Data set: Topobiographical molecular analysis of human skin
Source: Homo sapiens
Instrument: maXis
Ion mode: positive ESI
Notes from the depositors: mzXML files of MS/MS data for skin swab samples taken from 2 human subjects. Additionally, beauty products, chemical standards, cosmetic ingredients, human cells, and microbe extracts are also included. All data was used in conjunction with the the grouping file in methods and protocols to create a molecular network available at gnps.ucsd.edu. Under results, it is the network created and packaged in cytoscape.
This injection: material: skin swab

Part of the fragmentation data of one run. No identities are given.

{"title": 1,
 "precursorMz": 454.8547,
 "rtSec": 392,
 "ions": [[102.0678, 32], [133.0859, 74], [169.1918, 55], [177.1095, 58], [199.1263, 71], [210.1172, 32], [221.1389, 83], [232.1306, 50], [243.1501, 27], [257.2475, 70], [301.2764, 30], [313.7509, 31], [315.1779, 26], [318.2018, 26], [362.2243, 100], [370.7320, 59], [371.2314, 32], [373.7083, 41], [441.3177, 56], [446.3176, 60], [452.2666, 28], [453.2957, 39]]}

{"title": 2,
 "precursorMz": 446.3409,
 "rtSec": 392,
 "ions": [[133.0862, 38], [166.0903, 16], [177.1132, 28], [188.1049, 16], [199.1253, 14], [210.1118, 15], [221.1396, 35], [243.1511, 21], [254.1430, 14], [351.2009, 39], [353.2065, 15], [362.2218, 30], [362.7235, 23], [435.2940, 86], [435.7952, 100], [436.2957, 45], [439.8246, 36], [443.2774, 17], [443.3397, 22], [443.8070, 84], [444.3103, 91], [444.8121, 24]]}

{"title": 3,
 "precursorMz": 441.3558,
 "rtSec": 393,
 "ions": [[133.0870, 8], [169.1940, 5], [177.1129, 8], [232.1292, 6], [331.1642, 10], [340.2094, 19], [340.7113, 6], [348.7224, 5], [349.2206, 8], [351.1998, 13], [421.3468, 8], [422.3549, 5], [424.3040, 13], [432.8173, 100], [433.3164, 50], [433.8192, 9], [434.3120, 5], [435.2945, 65], [435.7968, 34], [436.3031, 6], [439.1901, 9], [439.8225, 5]]}

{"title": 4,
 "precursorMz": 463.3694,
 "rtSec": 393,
 "ions": [[133.0878, 8], [177.1113, 9], [221.1412, 9], [228.9371, 6], [257.2452, 6], [337.1591, 6], [362.2209, 6], [370.7359, 15], [373.2160, 7], [377.2133, 11], [419.2820, 6], [445.3302, 8], [446.3098, 11], [453.3093, 9], [454.8289, 100], [455.3310, 36], [455.8315, 14], [457.3060, 42], [457.8089, 10], [460.3452, 6], [461.2821, 11], [461.8301, 12]]}

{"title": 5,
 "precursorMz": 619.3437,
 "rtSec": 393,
 "ions": [[133.0842, 15], [142.9390, 25], [151.0359, 13], [195.1079, 13], [221.1334, 13], [239.0870, 14], [265.1064, 28], [319.2317, 15], [320.2231, 16], [407.2759, 20], [454.2349, 15], [455.3349, 16], [499.3632, 100], [500.3598, 38], [515.3491, 15], [539.3508, 15], [539.4218, 14], [543.6283, 13], [599.4697, 13], [617.1805, 17], [617.2874, 17], [617.4211, 20]]}

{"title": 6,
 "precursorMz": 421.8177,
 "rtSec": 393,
 "ions": [[133.0863, 14], [177.1114, 9], [221.1372, 15], [243.1512, 10], [276.1518, 12], [293.1399, 7], [318.1965, 17], [318.6981, 12], [329.1870, 38], [329.6861, 10], [340.2066, 16], [402.7925, 15], [407.3361, 16], [410.8024, 32], [411.3044, 23], [411.8050, 11], [413.2827, 60], [413.7878, 29], [414.2887, 13], [419.2778, 100], [419.8215, 8], [420.2787, 56]]}

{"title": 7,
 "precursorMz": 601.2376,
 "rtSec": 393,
 "ions": [[133.0841, 25], [150.0686, 8], [153.1309, 8], [167.0948, 8], [207.1032, 8], [213.0913, 8], [221.1393, 9], [296.1907, 9], [310.1988, 10], [319.0714, 8], [415.2553, 13], [453.7943, 9], [489.7462, 10], [502.8188, 19], [517.3710, 31], [518.3752, 100], [518.7217, 9], [519.3765, 34], [583.4460, 9], [593.9128, 9], [594.4193, 13], [598.4670, 15]]}

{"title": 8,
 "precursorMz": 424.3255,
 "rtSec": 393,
 "ions": [[133.0866, 23], [155.0997, 17], [163.0781, 23], [177.1116, 29], [210.1154, 16], [221.1392, 31], [239.1468, 39], [243.1544, 16], [265.1650, 18], [287.1832, 18], [329.1887, 33], [329.6897, 26], [340.2076, 22], [407.3344, 34], [408.3423, 31], [413.2800, 100], [413.7829, 56], [414.2829, 29], [417.8123, 17], [421.2720, 23], [421.7920, 43], [422.2919, 36]]}

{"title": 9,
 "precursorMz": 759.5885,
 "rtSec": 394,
 "ions": [[117.0915, 21], [131.0689, 20], [133.0843, 95], [177.1128, 100], [213.2207, 26], [219.1215, 21], [221.1372, 84], [223.1517, 20], [257.2487, 63], [258.2555, 20], [263.1487, 19], [265.1638, 23], [301.2733, 56], [302.2760, 44], [309.1945, 33], [327.2024, 21], [353.2180, 26], [397.2400, 44], [441.2715, 34], [591.3589, 46], [592.3562, 25], [627.4554, 27]]}

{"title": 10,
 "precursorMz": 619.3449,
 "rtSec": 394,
 "ions": [[133.0842, 39], [142.9420, 39], [151.0307, 29], [222.1298, 23], [227.1178, 23], [237.0724, 29], [239.0855, 25], [276.1577, 23], [293.2187, 24], [308.2690, 21], [389.0858, 27], [499.3604, 100], [500.3654, 33], [515.3549, 24], [539.4124, 51], [540.4127, 37], [541.4387, 23], [581.7428, 21], [615.4958, 23], [616.4920, 31], [617.2885, 30], [617.4078, 22]]}

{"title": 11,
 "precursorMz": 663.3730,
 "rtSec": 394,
 "ions": [[116.0739, 12], [142.9389, 17], [157.0926, 11], [239.0881, 16], [252.1554, 12], [267.2410, 13], [287.1412, 13], [309.1321, 19], [425.2632, 12], [482.3880, 14], [543.3863, 100], [544.3923, 38], [545.3842, 13], [559.3979, 12], [561.3969, 24], [562.3962, 38], [563.4071, 15], [621.0148, 11], [659.5195, 17], [660.4608, 16], [660.5261, 17], [661.5186, 13]]}

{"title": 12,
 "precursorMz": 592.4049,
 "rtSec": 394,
 "ions": [[95.0870, 8], [109.0777, 11], [121.0682, 9], [127.0510, 9], [133.0880, 13], [177.1092, 11], [211.1513, 8], [221.1370, 9], [265.1715, 8], [301.2167, 9], [326.7129, 10], [342.0907, 9], [361.2299, 11], [495.3904, 56], [497.3934, 10], [512.4164, 100], [513.4202, 20], [517.3737, 10], [542.2988, 9], [573.3850, 11], [590.3856, 10], [590.4294, 11]]}

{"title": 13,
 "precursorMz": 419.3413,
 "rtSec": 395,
 "ions": [[105.0744, 18], [163.0751, 53], [171.1176, 18], [232.1217, 31], [254.2655, 19], [293.1334, 23], [316.2155, 22], [318.1924, 29], [318.3190, 20], [329.1881, 35], [357.2694, 20], [381.3092, 26], [402.2929, 27], [408.8085, 18], [410.8035, 100], [411.2997, 37], [411.8061, 29], [412.3145, 24], [413.2815, 44], [413.7785, 29], [416.8268, 18], [417.1824, 21]]}

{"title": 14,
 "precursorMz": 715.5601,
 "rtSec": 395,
 "ions": [[117.0916, 19], [133.0864, 95], [161.1179, 19], [169.1935, 39], [177.1128, 100], [178.1169, 13], [213.2211, 22], [221.1377, 45], [257.2471, 64], [258.2497, 16], [265.1621, 37], [301.2733, 73], [302.2741, 17], [309.1901, 39], [345.2981, 17], [353.2211, 19], [365.1299, 14], [397.2458, 19], [398.2489, 17], [415.2291, 13], [547.3303, 16], [712.4435, 15]]}

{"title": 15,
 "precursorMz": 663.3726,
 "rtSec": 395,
 "ions": [[133.0859, 19], [236.2127, 15], [239.0856, 15], [257.2486, 11], [301.2774, 15], [337.1072, 12], [363.2482, 18], [365.1321, 24], [391.2773, 12], [499.3771, 15], [543.3872, 100], [544.3923, 45], [545.3938, 14], [561.3887, 15], [562.4033, 11], [563.4037, 31], [564.4114, 11], [583.4414, 34], [659.5165, 13], [660.5137, 16], [660.9374, 11], [661.4248, 14]]}

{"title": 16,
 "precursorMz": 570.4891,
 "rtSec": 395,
 "ions": [[133.0846, 28], [159.1000, 10], [175.0962, 9], [177.1116, 27], [181.1939, 9], [183.2127, 18], [221.1383, 10], [234.1435, 10], [242.2097, 12], [257.2551, 9], [263.0971, 9], [284.9691, 10], [329.2766, 10], [537.4069, 9], [541.5213, 10], [553.4290, 100], [554.4326, 43], [555.4325, 12], [560.9245, 9], [567.3182, 11], [567.9150, 9], [568.4428, 12]]}

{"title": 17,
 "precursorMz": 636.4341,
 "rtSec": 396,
 "ions": [[105.0336, 7], [106.0774, 8], [121.0658, 8], [125.0021, 8], [137.1328, 8], [147.1041, 8], [161.0999, 8], [166.1223, 8], [184.0736, 17], [269.2502, 8], [283.2676, 13], [288.9837, 9], [337.0934, 8], [372.2352, 11], [539.4148, 32], [541.4145, 8], [556.4447, 100], [557.4492, 41], [558.4453, 15], [561.3977, 15], [584.4025, 8], [634.4507, 8]]}

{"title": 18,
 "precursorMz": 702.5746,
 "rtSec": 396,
 "ions": [[125.0955, 4], [133.0868, 4], [139.0744, 4], [177.1124, 4], [233.0706, 3], [243.1141, 4], [265.1650, 4], [337.1056, 5], [365.1387, 4], [503.2981, 4], [587.4124, 8], [602.4637, 5], [605.4240, 100], [606.4248, 33], [607.4291, 10], [621.4000, 4], [685.5115, 7], [686.5087, 8], [687.5173, 4]]}

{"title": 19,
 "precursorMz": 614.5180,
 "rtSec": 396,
 "ions": [[127.0756, 24], [133.0850, 64], [174.1569, 25], [176.1343, 24], [177.1112, 42], [187.1512, 27], [221.1357, 32], [227.1238, 24], [231.2001, 35], [235.7953, 28], [238.2163, 24], [265.1618, 38], [271.2962, 25], [307.2610, 37], [370.7346, 25], [399.3689, 40], [415.2444, 62], [416.2528, 29], [472.2837, 28], [597.4537, 100], [598.4647, 52], [605.0612, 27]]}

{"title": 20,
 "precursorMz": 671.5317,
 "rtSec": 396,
 "ions": [[117.0909, 38], [131.0706, 18], [133.0859, 100], [161.1156, 27], [169.1922, 19], [175.0953, 17], [176.0972, 15], [177.1119, 89], [213.2217, 33], [214.2278, 15], [221.1370, 30], [257.2496, 41], [258.2514, 15], [265.1619, 45], [283.2667, 32], [284.2726, 15], [301.2750, 55], [309.1899, 28], [310.1937, 17], [345.2976, 15], [503.3039, 63], [540.4158, 16]]}

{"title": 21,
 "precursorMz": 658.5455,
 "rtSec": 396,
 "ions": [[102.0658, 13], [131.0802, 15], [133.0845, 29], [153.0965, 14], [155.0955, 15], [221.1390, 19], [227.1297, 21], [233.0646, 14], [263.1495, 20], [265.1678, 20], [268.9793, 13], [271.2598, 17], [315.2932, 16], [390.8013, 14], [459.2730, 14], [561.3966, 76], [562.3979, 18], [577.3653, 14], [583.4729, 18], [639.4346, 15], [641.4862, 100], [642.4829, 52]]}

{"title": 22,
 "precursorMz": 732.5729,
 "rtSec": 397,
 "ions": [[133.0875, 53], [177.1119, 40], [202.0981, 35], [251.1334, 31], [257.2459, 41], [258.2404, 44], [277.1067, 45], [301.2741, 39], [303.1381, 34], [397.2410, 51], [441.2819, 35], [547.3378, 37], [649.4514, 70], [650.4509, 31], [667.4321, 31], [711.3591, 35], [715.5181, 100], [718.5197, 35], [729.5328, 48], [730.4019, 48], [730.5418, 31], [730.5895, 33]]}

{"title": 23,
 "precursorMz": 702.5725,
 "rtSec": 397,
 "ions": [[194.1149, 3], [201.1157, 3], [221.1390, 7], [225.1385, 3], [257.2414, 4], [277.2225, 3], [327.1406, 3], [503.3110, 4], [587.4095, 5], [605.4247, 100], [606.4282, 30], [607.4242, 8], [608.4354, 4], [683.5089, 3], [685.5074, 13], [686.5071, 5], [687.5182, 3], [689.4346, 4], [700.4199, 4], [701.0245, 3]]}

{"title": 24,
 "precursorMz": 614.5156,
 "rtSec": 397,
 "ions": [[91.0518, 11], [133.0867, 10], [177.1131, 19], [214.2217, 7], [221.1381, 10], [227.2359, 7], [231.1956, 9], [240.1132, 7], [253.1665, 7], [257.2458, 9], [265.1624, 8], [271.2626, 11], [353.2108, 7], [399.2350, 7], [415.2575, 16], [416.2667, 7], [477.3695, 7], [539.4218, 8], [597.4549, 100], [598.4603, 31], [599.4636, 8], [600.4786, 12]]}

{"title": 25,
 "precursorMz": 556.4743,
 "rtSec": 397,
 "ions": [[133.0858, 16], [177.1114, 13], [213.2200, 4], [221.1368, 11], [257.2473, 14], [258.2513, 3], [265.1649, 5], [283.1755, 3], [301.2737, 11], [302.2788, 4], [309.1916, 4], [327.1997, 4], [353.2119, 4], [371.2281, 11], [372.2314, 6], [539.4155, 100], [540.4188, 26], [541.4263, 5]]}

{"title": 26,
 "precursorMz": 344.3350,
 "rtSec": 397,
 "ions": [[103.0502, 6], [105.0334, 38], [106.0858, 100], [107.0913, 7], [119.0858, 10], [120.0942, 6], [142.1223, 6], [149.0983, 6], [163.0755, 33], [164.0773, 8], [177.1170, 9], [195.1133, 7], [203.1139, 7], [248.2462, 6], [268.1190, 6], [275.1969, 7], [283.2625, 39], [284.2641, 8], [326.2969, 9], [327.3130, 6], [342.3799, 12]]}

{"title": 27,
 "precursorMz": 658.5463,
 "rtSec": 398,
 "ions": [[99.0454, 13], [124.0856, 16], [133.0834, 19], [177.1081, 16], [209.1192, 14], [213.2217, 13], [221.1400, 17], [265.1660, 17], [271.1769, 17], [273.1427, 14], [300.2028, 15], [309.1862, 16], [315.2854, 16], [459.2917, 18], [461.2956, 19], [561.3945, 24], [639.4033, 25], [641.4796, 100], [642.4333, 14], [642.4882, 30], [655.6858, 14], [656.5015, 14]]}

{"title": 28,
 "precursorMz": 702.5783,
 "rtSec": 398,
 "ions": [[129.0893, 17], [177.1152, 26], [233.0767, 18], [239.8821, 17], [265.1615, 33], [268.2525, 17], [343.1519, 22], [361.3089, 18], [365.1382, 21], [365.4171, 17], [374.2182, 19], [378.8940, 18], [414.2003, 18], [414.7548, 18], [605.4218, 100], [606.4266, 35], [685.5114, 97], [686.5153, 35], [687.5167, 21], [695.9771, 21], [700.5214, 45], [701.0226, 76]]}

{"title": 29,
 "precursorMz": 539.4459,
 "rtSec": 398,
 "ions": [[111.1163, 6], [113.1343, 8], [133.0851, 100], [134.0892, 10], [169.1962, 15], [177.1124, 66], [178.1136, 9], [188.1062, 6], [213.2208, 26], [221.1396, 28], [239.1498, 7], [257.2465, 54], [258.2519, 8], [265.1653, 19], [283.1773, 11], [301.2727, 30], [309.1884, 6], [327.1971, 12], [363.3055, 6], [371.2286, 40], [372.2277, 8], [439.2523, 6]]}

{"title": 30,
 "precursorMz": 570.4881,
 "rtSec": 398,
 "ions": [[133.0836, 21], [147.0854, 9], [166.0888, 10], [177.1124, 21], [218.1005, 8], [221.1387, 27], [241.1803, 9], [255.2314, 23], [257.2487, 12], [261.1142, 23], [283.1672, 14], [315.2862, 13], [341.1828, 8], [343.2093, 12], [371.2274, 54], [465.3801, 8], [504.8642, 9], [535.3024, 9], [550.4356, 9], [553.4266, 100], [554.4329, 47], [555.4391, 18]]}

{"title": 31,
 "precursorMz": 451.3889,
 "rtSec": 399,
 "ions": [[89.0557, 11], [117.0902, 13], [133.0861, 100], [134.0873, 11], [169.1943, 23], [170.1989, 13], [177.1127, 35], [188.1024, 15], [195.1230, 10], [210.1158, 26], [213.2202, 27], [221.1381, 19], [222.1415, 9], [239.1480, 13], [257.2458, 17], [258.2451, 11], [283.1759, 40], [351.1975, 12], [363.3092, 10], [375.3152, 12], [385.3070, 10], [431.3112, 10]]}

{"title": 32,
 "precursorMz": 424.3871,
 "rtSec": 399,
 "ions": [[133.0862, 24], [134.0896, 3], [165.0911, 4], [169.1950, 8], [173.1338, 3], [177.1091, 12], [195.1205, 4], [213.2197, 5], [221.1379, 4], [239.1483, 25], [240.1518, 7], [257.2481, 9], [301.2746, 6], [363.3138, 4], [385.3089, 4], [403.3163, 4], [404.3228, 6], [407.3364, 100], [407.4025, 4], [408.3394, 23], [409.3437, 6]]}

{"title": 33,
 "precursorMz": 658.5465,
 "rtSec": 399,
 "ions": [[137.1304, 25], [142.1698, 12], [175.1081, 15], [177.1137, 16], [188.1042, 12], [207.1259, 12], [265.1638, 19], [309.1913, 12], [326.2816, 12], [353.2024, 12], [417.2841, 12], [459.2828, 15], [541.3220, 12], [596.3823, 12], [633.8527, 12], [640.4147, 12], [641.4857, 100], [642.4938, 25], [643.5084, 23], [655.9254, 12], [656.4886, 56], [656.5671, 12]]}

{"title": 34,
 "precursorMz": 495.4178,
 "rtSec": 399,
 "ions": [[117.0887, 8], [131.0683, 7], [133.0858, 100], [135.1017, 7], [169.1942, 8], [177.1120, 68], [178.1143, 7], [199.1244, 10], [213.2205, 22], [221.1373, 15], [239.1499, 8], [257.2474, 27], [258.2511, 7], [276.1564, 7], [283.1725, 19], [301.2723, 24], [327.2003, 32], [328.2051, 13], [384.2326, 9], [395.2311, 9], [407.3349, 7], [486.3368, 8]]}

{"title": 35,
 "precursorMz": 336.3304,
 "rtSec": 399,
 "ions": [[113.1310, 7], [133.0854, 41], [151.0663, 6], [151.0964, 100], [152.1072, 7], [153.1087, 5], [169.1958, 8], [194.1010, 5], [205.1962, 5], [213.2173, 4], [225.2220, 5], [231.2350, 4], [257.2491, 11], [259.2510, 5], [275.2626, 4], [279.2056, 6], [300.2477, 5], [302.1765, 5], [319.2837, 77], [320.2854, 24]]}

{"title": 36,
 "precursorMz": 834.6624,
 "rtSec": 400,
 "ions": [[133.0845, 53], [149.0571, 25], [161.1225, 26], [178.1107, 30], [193.0499, 26], [199.1104, 28], [221.1470, 31], [243.1505, 26], [249.1775, 26], [271.2706, 38], [272.2695, 26], [317.7126, 27], [329.2187, 34], [399.2574, 27], [435.2716, 26], [462.3426, 25], [685.9778, 25], [738.6000, 30], [738.9296, 35], [817.5921, 100], [818.5888, 65], [819.5877, 44]]}

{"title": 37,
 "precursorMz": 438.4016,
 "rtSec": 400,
 "ions": [[103.0383, 13], [133.0854, 17], [141.1664, 9], [146.0865, 6], [151.1054, 7], [177.1133, 10], [199.1272, 6], [217.1034, 6], [221.1393, 18], [235.1148, 6], [239.1493, 43], [253.1317, 7], [271.2404, 6], [271.2723, 8], [305.2741, 6], [332.8504, 7], [340.2104, 9], [356.2831, 11], [406.3327, 6], [407.3344, 8], [421.3537, 100], [422.3556, 32]]}

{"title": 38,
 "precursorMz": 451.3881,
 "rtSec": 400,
 "ions": [[133.0854, 100], [134.0902, 12], [166.0913, 12], [169.1961, 19], [177.1122, 80], [178.1141, 22], [188.1020, 13], [189.0405, 10], [195.1205, 23], [199.1243, 15], [204.1182, 10], [213.2230, 29], [221.1345, 23], [252.1078, 10], [257.2488, 36], [283.1754, 63], [284.1791, 15], [289.1591, 11], [301.2775, 15], [363.3116, 16], [408.3345, 15], [448.2994, 11]]}

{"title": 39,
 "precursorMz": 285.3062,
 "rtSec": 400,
 "ions": [[107.0912, 12], [111.1164, 8], [113.1390, 11], [117.0999, 11], [135.0407, 9], [144.0820, 11], [153.1209, 9], [173.1636, 100], [174.1656, 17], [177.9965, 12], [182.0699, 12], [201.1871, 8], [211.2030, 9], [228.2335, 21], [283.2798, 10]]}

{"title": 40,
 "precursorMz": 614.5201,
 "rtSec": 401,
 "ions": [[133.0878, 24], [135.1160, 13], [173.1536, 22], [212.1431, 14], [221.1400, 14], [229.1445, 12], [231.2076, 23], [239.1406, 12], [247.2229, 13], [275.2596, 12], [316.3000, 18], [337.1032, 29], [339.2007, 12], [371.2278, 14], [415.2470, 51], [597.4528, 100], [598.4669, 54], [599.4589, 13], [600.4625, 15], [604.4689, 17], [612.4597, 27], [612.9662, 36]]}

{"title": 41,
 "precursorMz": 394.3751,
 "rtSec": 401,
 "ions": [[102.0677, 9], [117.1063, 9], [125.0786, 8], [127.1461, 8], [133.0831, 22], [139.0508, 8], [139.1539, 9], [145.1028, 11], [151.0949, 15], [163.0969, 16], [177.1132, 17], [195.1218, 62], [196.1242, 9], [227.2524, 9], [237.1310, 12], [241.0999, 8], [353.1741, 26], [370.6920, 8], [377.3217, 100], [378.3285, 41], [392.2846, 13], [394.3708, 9]]}

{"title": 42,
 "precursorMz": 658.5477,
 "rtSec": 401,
 "ions": [[105.0682, 34], [117.0903, 32], [133.0845, 88], [255.2319, 42], [271.2647, 23], [273.0869, 26], [283.2643, 39], [310.1985, 27], [315.2876, 26], [324.3630, 37], [331.1920, 43], [341.2642, 72], [417.3298, 23], [459.2796, 50], [576.4126, 33], [591.3481, 26], [624.4275, 26], [641.4825, 100], [642.4907, 72], [648.4815, 33], [648.9746, 32], [656.9940, 41]]}

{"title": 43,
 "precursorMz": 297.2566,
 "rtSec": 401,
 "ions": [[96.0880, 18], [109.1019, 25], [123.1153, 32], [133.0634, 19], [135.0792, 29], [145.1004, 20], [147.1143, 20], [149.1371, 20], [151.1494, 19], [155.1419, 35], [161.0038, 20], [163.1453, 20], [171.1201, 20], [233.2220, 19], [245.2232, 20], [253.2523, 19], [257.2480, 100], [261.2298, 24], [275.2577, 45], [275.2992, 19], [276.1773, 20], [281.2456, 32]]}

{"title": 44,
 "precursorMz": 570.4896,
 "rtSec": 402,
 "ions": [[89.0652, 6], [113.1303, 9], [133.0866, 16], [177.1125, 10], [189.0488, 8], [211.1401, 7], [221.1385, 9], [232.1276, 7], [241.1864, 6], [265.1586, 11], [270.8442, 7], [315.2901, 10], [371.2270, 29], [422.2097, 6], [535.4355, 6], [553.4302, 100], [554.4344, 34], [555.4323, 6], [556.4315, 6], [567.3560, 7], [568.4353, 11], [568.9512, 11]]}

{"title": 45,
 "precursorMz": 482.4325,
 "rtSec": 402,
 "ions": [[113.1346, 5], [115.9560, 4], [117.0913, 11], [133.0858, 14], [155.0707, 4], [175.1294, 7], [177.1114, 12], [178.1398, 4], [183.2090, 6], [227.2385, 6], [233.1768, 5], [239.1454, 5], [258.9981, 5], [265.1660, 7], [271.2630, 6], [283.1752, 34], [284.1768, 11], [384.2417, 5], [401.3216, 4], [421.3566, 5], [465.3773, 100], [466.3822, 30]]}

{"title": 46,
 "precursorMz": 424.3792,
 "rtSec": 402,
 "ions": [[95.0850, 8], [113.1346, 8], [133.0882, 20], [162.0930, 9], [163.1477, 7], [169.1971, 11], [170.1177, 8], [170.1955, 7], [177.1110, 18], [217.1941, 12], [221.1414, 12], [239.1484, 56], [257.2504, 14], [271.1495, 12], [284.1605, 8], [301.2768, 10], [341.2855, 8], [381.1846, 8], [405.3376, 12], [407.3360, 100], [408.3418, 39], [409.3406, 15]]}

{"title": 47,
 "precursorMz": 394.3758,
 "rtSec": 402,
 "ions": [[91.0574, 11], [102.0697, 10], [113.1315, 15], [151.0932, 11], [157.1074, 9], [163.1070, 8], [177.1123, 15], [195.1220, 77], [196.1270, 19], [199.1216, 10], [223.1560, 10], [229.2559, 8], [245.0676, 8], [245.2232, 10], [252.1488, 11], [255.2045, 8], [271.1565, 9], [271.2614, 10], [351.3004, 9], [373.3303, 9], [377.3261, 100], [378.3315, 32]]}

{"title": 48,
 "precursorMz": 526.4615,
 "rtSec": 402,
 "ions": [[95.0850, 6], [117.0925, 5], [131.0848, 5], [133.0841, 27], [177.1125, 24], [221.1406, 15], [239.1492, 5], [265.1673, 8], [271.2611, 5], [283.1724, 7], [309.1836, 5], [315.2888, 11], [327.2008, 52], [328.2071, 10], [337.2794, 5], [360.3158, 5], [465.3724, 8], [478.1777, 5], [509.4043, 100], [510.4049, 37], [512.4150, 6], [523.3559, 6]]}

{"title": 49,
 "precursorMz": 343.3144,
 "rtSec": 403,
 "ions": [[105.0332, 8], [121.0329, 4], [135.0800, 3], [141.0767, 3], [163.0754, 29], [227.1266, 4], [282.2786, 100], [283.2230, 3], [283.2832, 21], [284.2874, 6], [300.2898, 4], [307.2643, 4], [325.2088, 3], [337.1625, 4], [341.2101, 7], [341.2658, 29]]}

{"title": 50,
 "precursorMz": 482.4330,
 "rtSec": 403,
 "ions": [[111.1136, 7], [112.0881, 8], [117.0923, 11], [129.0677, 5], [133.0863, 30], [153.0300, 5], [175.1329, 8], [177.1140, 13], [178.1107, 6], [183.2081, 9], [221.1371, 8], [255.2269, 10], [271.2616, 6], [283.1754, 69], [284.1800, 10], [315.2911, 6], [364.2058, 8], [377.3339, 7], [456.2114, 6], [465.3772, 100], [466.3817, 49], [467.3855, 7]]}

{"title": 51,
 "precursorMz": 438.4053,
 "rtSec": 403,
 "ions": [[117.0935, 6], [123.1153, 9], [127.1473, 6], [131.0711, 6], [133.0857, 44], [175.0935, 5], [177.1108, 15], [183.2114, 9], [199.1328, 7], [207.1412, 6], [237.1893, 6], [239.1495, 76], [240.1514, 8], [297.1792, 6], [315.2941, 6], [355.2812, 43], [356.2847, 37], [357.2846, 11], [420.3328, 7], [421.3517, 100], [422.3593, 21], [423.3481, 16]]}

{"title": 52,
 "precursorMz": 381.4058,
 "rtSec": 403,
 "ions": [[103.0523, 26], [105.0702, 26], [112.0992, 67], [113.1075, 25], [123.0911, 28], [125.1074, 27], [139.1198, 25], [153.1435, 24], [189.1336, 25], [195.1250, 73], [195.1494, 26], [227.1265, 51], [239.2184, 34], [267.2458, 25], [337.3564, 57], [341.2134, 100], [342.2107, 31], [353.3500, 37], [354.3516, 34], [359.2229, 76], [363.3113, 78], [364.3091, 26]]}

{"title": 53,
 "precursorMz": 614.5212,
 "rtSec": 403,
 "ions": [[133.0855, 23], [134.0882, 10], [177.1109, 24], [221.1388, 10], [222.1386, 10], [239.1489, 8], [255.2319, 9], [265.1636, 9], [283.2635, 8], [315.2896, 8], [325.1974, 24], [359.3240, 8], [371.2250, 8], [403.3516, 9], [415.2538, 37], [416.2594, 16], [597.4548, 100], [598.4519, 28], [603.9532, 10], [604.4614, 12], [612.4649, 26], [612.9727, 24]]}

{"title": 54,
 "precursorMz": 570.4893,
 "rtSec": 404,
 "ions": [[133.0857, 31], [141.1132, 10], [177.1112, 36], [221.1363, 13], [255.2309, 28], [256.2282, 7], [271.2577, 12], [309.1891, 7], [315.2893, 7], [338.7944, 9], [359.3165, 7], [371.2277, 41], [372.2283, 9], [373.2274, 7], [377.3305, 7], [465.3850, 6], [553.4288, 100], [554.4346, 22], [555.4359, 11], [559.9236, 9], [568.4407, 25], [568.9378, 6]]}

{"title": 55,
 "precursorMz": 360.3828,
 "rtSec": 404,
 "ions": [[91.0552, 17], [92.0623, 10], [95.0521, 8], [103.0543, 8], [105.0336, 22], [106.0449, 14], [116.1081, 7], [120.0659, 8], [123.1131, 8], [133.0844, 14], [141.0956, 8], [145.0893, 9], [163.0749, 100], [164.0789, 18], [175.1013, 7], [201.1475, 13], [225.1474, 7], [268.3002, 22], [322.3504, 8], [327.7089, 7], [341.2160, 7], [342.2192, 13]]}

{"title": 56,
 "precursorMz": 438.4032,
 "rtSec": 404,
 "ions": [[110.0724, 6], [133.0850, 28], [135.1031, 6], [151.0920, 10], [151.1494, 6], [155.0974, 7], [177.1114, 8], [183.2062, 13], [191.0826, 6], [195.1200, 8], [238.2529, 6], [239.1490, 82], [240.1510, 7], [270.1772, 6], [355.2808, 38], [355.3403, 5], [356.2857, 29], [393.3286, 5], [421.3520, 100], [422.3558, 17], [423.3503, 9], [436.3007, 7]]}

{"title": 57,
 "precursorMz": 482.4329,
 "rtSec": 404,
 "ions": [[111.1178, 8], [133.0868, 21], [177.1127, 19], [178.1196, 6], [182.0914, 6], [183.2101, 8], [191.1238, 6], [210.1152, 6], [221.1413, 10], [239.1470, 7], [265.7285, 7], [272.2662, 6], [283.1727, 56], [284.1776, 11], [315.2907, 7], [372.2172, 7], [377.3293, 7], [404.2202, 9], [465.3780, 100], [466.3794, 30], [467.3862, 8], [476.1613, 11]]}

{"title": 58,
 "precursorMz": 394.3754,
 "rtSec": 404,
 "ions": [[117.0959, 6], [128.1536, 5], [133.0849, 19], [141.1263, 6], [141.1641, 6], [142.1674, 6], [151.0956, 10], [169.1027, 7], [177.1139, 20], [183.2112, 8], [195.1236, 100], [196.1290, 14], [197.1283, 11], [216.1932, 5], [221.1322, 7], [294.6927, 6], [296.1826, 6], [316.2895, 6], [368.2388, 6], [375.1996, 6], [377.3254, 80], [378.3312, 14]]}

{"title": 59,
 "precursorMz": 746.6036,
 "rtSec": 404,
 "ions": [[97.1002, 24], [133.0840, 57], [177.1071, 57], [190.1219, 28], [227.1316, 28], [242.1291, 31], [276.8551, 29], [283.2598, 38], [284.2664, 40], [288.9125, 29], [292.1861, 33], [315.2886, 32], [331.1731, 34], [355.2764, 24], [448.2503, 26], [547.3287, 29], [642.9146, 25], [695.4738, 26], [709.4248, 36], [729.5352, 100], [730.5403, 42], [731.8129, 26]]}

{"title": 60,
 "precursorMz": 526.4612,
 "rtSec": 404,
 "ions": [[119.0724, 5], [133.0856, 22], [134.0896, 7], [176.9372, 5], [177.1114, 20], [183.2074, 5], [221.1393, 10], [222.1402, 6], [228.2456, 6], [239.1499, 5], [255.2351, 13], [256.2327, 5], [265.1681, 6], [310.1761, 5], [315.2859, 10], [327.2008, 87], [328.2042, 12], [443.3320, 6], [509.4047, 100], [510.4109, 33], [511.4172, 12], [524.4190, 7]]}

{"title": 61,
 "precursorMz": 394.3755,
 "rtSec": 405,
 "ions": [[110.0620, 5], [127.1517, 7], [133.0886, 16], [134.0873, 6], [175.0987, 5], [177.1088, 12], [183.2095, 12], [195.1221, 100], [197.1235, 5], [226.2167, 5], [228.1495, 5], [253.1918, 5], [273.1684, 6], [279.1723, 6], [290.2760, 5], [296.1929, 7], [352.3185, 5], [353.1761, 7], [364.3159, 5], [377.3248, 60], [378.2941, 4], [378.3284, 36]]}

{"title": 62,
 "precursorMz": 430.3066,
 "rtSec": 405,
 "ions": [[112.0860, 10], [121.0650, 9], [133.0856, 15], [133.1047, 10], [151.0930, 29], [157.0876, 11], [183.2108, 9], [188.1042, 10], [210.1181, 9], [217.1649, 9], [271.1508, 28], [272.1514, 10], [280.2163, 9], [282.2797, 13], [305.2498, 9], [307.1249, 9], [311.3061, 9], [333.2980, 100], [334.3005, 35], [383.1760, 10], [383.3694, 13], [393.3438, 12]]}

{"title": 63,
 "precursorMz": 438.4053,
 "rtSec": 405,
 "ions": [[125.1376, 8], [127.1446, 7], [133.0855, 33], [141.1606, 8], [143.0744, 7], [151.0966, 9], [164.1090, 7], [177.1129, 29], [180.0982, 7], [196.1366, 8], [199.1210, 8], [239.1483, 100], [240.1494, 37], [241.1494, 12], [243.1883, 7], [355.2878, 9], [356.2857, 13], [377.3267, 9], [421.3523, 94], [422.3530, 43], [423.3560, 13], [424.3696, 8]]}
